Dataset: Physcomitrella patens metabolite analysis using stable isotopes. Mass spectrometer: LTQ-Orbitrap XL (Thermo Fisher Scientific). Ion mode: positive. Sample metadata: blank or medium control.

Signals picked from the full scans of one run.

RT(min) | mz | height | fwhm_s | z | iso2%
0.39 | 158.003 | 3.1e5 | 21 | - | -
0.47 | 182.985 | 6.7e5 | 54 | - | -
0.51 | 201.008 | 2.1e5 | 52 | - | -
0.62 | 158.003 | 2.8e5 | 14 | - | -
0.62 | 141.959 | 2.7e5 | 19 | - | -
0.86 | 141.959 | 2.9e5 | 61 | - | -
0.90 | 186.956 | 4.9e5 | 14 | - | -
0.98 | 158.961 | 7.5e5 | 35 | - | -
1.17 | 158.003 | 2.9e5 | 59 | - | -
1.49 | 182.985 | 5.3e5 | 12 | - | -
1.53 | 158.961 | 6.3e5 | 77 | - | -
1.57 | 171.149 | 2.0e5 | 92 | - | -
1.92 | 186.956 | 4.4e5 | 146 | - | -
1.92 | 171.149 | 1.9e5 | 17 | - | -
1.96 | 182.985 | 4.8e5 | 53 | - | -
2.00 | 158.003 | 2.7e5 | 31 | - | -
2.20 | 141.959 | 2.5e5 | 34 | - | -
2.32 | 158.003 | 2.7e5 | 64 | - | -
2.36 | 171.149 | 1.9e5 | 31 | - | -
2.48 | 141.959 | 2.5e5 | 34 | - | -
2.89 | 158.961 | 2.9e5 | 52 | - | -
2.93 | 141.959 | 2.7e5 | 32 | - | -
2.93 | 171.149 | 1.9e5 | 55 | - | -
3.31 | 154.119 | 1.0e5 | 242 | 1 | -
3.31 | 262.172 | 8.2e4 | 230 | 1 | -
3.47 | 182.985 | 3.5e5 | 23 | - | -
3.52 | 141.959 | 2.6e5 | 28 | - | -
3.68 | 141.959 | 2.4e5 | 10 | - | -
3.72 | 195.088 | 5.8e5 | 94 | - | -
3.72 | 158.003 | 1.6e5 | 69 | - | -
3.85 | 182.985 | 3.3e5 | 46 | - | -
3.89 | 141.959 | 2.7e5 | 20 | - | -
4.32 | 233.983 | 3.7e4 | 389 | 1 | -
4.62 | 204.027 | 6.4e4 | 337 | - | -
4.66 | 125.986 | 2.0e5 | 8 | - | -
4.70 | 125.986 | 2.2e5 | 10 | - | -
4.70 | 167.013 | 2.2e5 | 10 | - | -
4.70 | 171.149 | 1.8e5 | 18 | - | -
4.70 | 184.003 | 7.1e4 | 10 | - | -
4.70 | 171.992 | 7.1e4 | 10 | - | -
4.70 | 250.051 | 7.0e4 | 233 | - | -
4.70 | 151.035 | 5.6e4 | 10 | - | -
4.70 | 142.976 | 4.2e4 | 10 | - | -
4.70 | 271.917 | 3.8e4 | 10 | - | -
4.74 | 158.961 | 1.3e5 | 38 | - | -
4.79 | 195.088 | 6.0e5 | 97 | - | -
4.87 | 158.003 | 1.4e5 | 49 | - | -
5.00 | 182.985 | 2.9e5 | 28 | - | -
5.47 | 171.149 | 1.8e5 | 113 | - | -
5.52 | 195.088 | 6.0e5 | 23 | - | -
5.95 | 186.956 | 1.5e5 | 26 | - | -
5.99 | 233.980 | 4.1e4 | 349 | - | -
6.08 | 158.003 | 9.5e4 | 84 | - | -
6.20 | 141.959 | 2.5e5 | 10 | - | -
6.29 | 141.959 | 2.7e5 | 15 | - | -
6.29 | 182.985 | 2.5e5 | 21 | - | -
6.33 | 195.088 | 6.3e5 | 36 | - | -
6.38 | 186.956 | 1.4e5 | 21 | - | -
6.46 | 182.985 | 2.2e5 | 15 | - | -
6.59 | 141.959 | 2.6e5 | 13 | - | -
6.59 | 227.035 | 5.3e4 | 195 | - | -
6.59 | 360.150 | 4.1e4 | 13 | - | -
6.63 | 191.954 | 7.1e4 | 248 | - | -
6.67 | 209.964 | 6.6e4 | 185 | - | -
7.10 | 172.977 | 4.5e5 | 7 | 1 | -
7.10 | 141.959 | 3.1e5 | 40 | - | -
7.10 | 186.956 | 1.5e5 | 27 | - | -
7.10 | 223.980 | 8.7e4 | 25 | 1 | -
7.14 | 182.985 | 3.2e5 | 38 | - | -
7.14 | 214.004 | 7.2e4 | 20 | 1 | -
7.22 | 195.088 | 7.0e5 | 86 | - | -
7.22 | 172.977 | 4.3e5 | 20 | 1 | -
7.22 | 171.149 | 1.9e5 | 86 | - | -
7.30 | 141.959 | 2.8e5 | 12 | - | -
7.30 | 279.159 | 5.7e4 | 820 | - | -
7.30 | 273.077 | 5.5e4 | 32 | 1 | 8
7.43 | 241.050 | 8.3e4 | 45 | 1 | -
7.55 | 141.959 | 2.6e5 | 18 | - | -
7.72 | 141.959 | 2.8e5 | 41 | - | -
7.72 | 154.119 | 1.4e5 | 162 | 1 | -
7.72 | 279.004 | 1.2e5 | 273 | - | -
7.77 | 249.970 | 3.8e4 | 472 | - | -
7.81 | 182.985 | 2.2e5 | 8 | - | -
7.98 | 141.959 | 2.6e5 | 23 | - | -
8.07 | 186.956 | 1.1e5 | 23 | - | -
8.24 | 158.961 | 6.8e4 | 330 | - | -
8.71 | 171.149 | 1.6e5 | 52 | - | -
8.88 | 195.088 | 6.8e5 | 90 | - | -
9.10 | 141.959 | 2.7e5 | 23 | - | -
9.10 | 186.956 | 1.2e5 | 105 | - | -
9.35 | 141.959 | 2.6e5 | 46 | - | -
9.52 | 182.985 | 2.0e5 | 67 | - | -
9.78 | 141.959 | 2.4e5 | 10 | - | -
9.82 | 227.035 | 5.5e4 | 403 | - | -
9.87 | 195.088 | 6.8e5 | 36 | - | -
9.91 | 141.959 | 2.7e5 | 28 | - | -
9.95 | 191.954 | 9.5e4 | 320 | - | -
10.04 | 209.964 | 1.1e5 | 245 | - | -
10.04 | 118.943 | 4.1e4 | 106 | - | -
10.08 | 195.088 | 6.9e5 | 38 | - | -
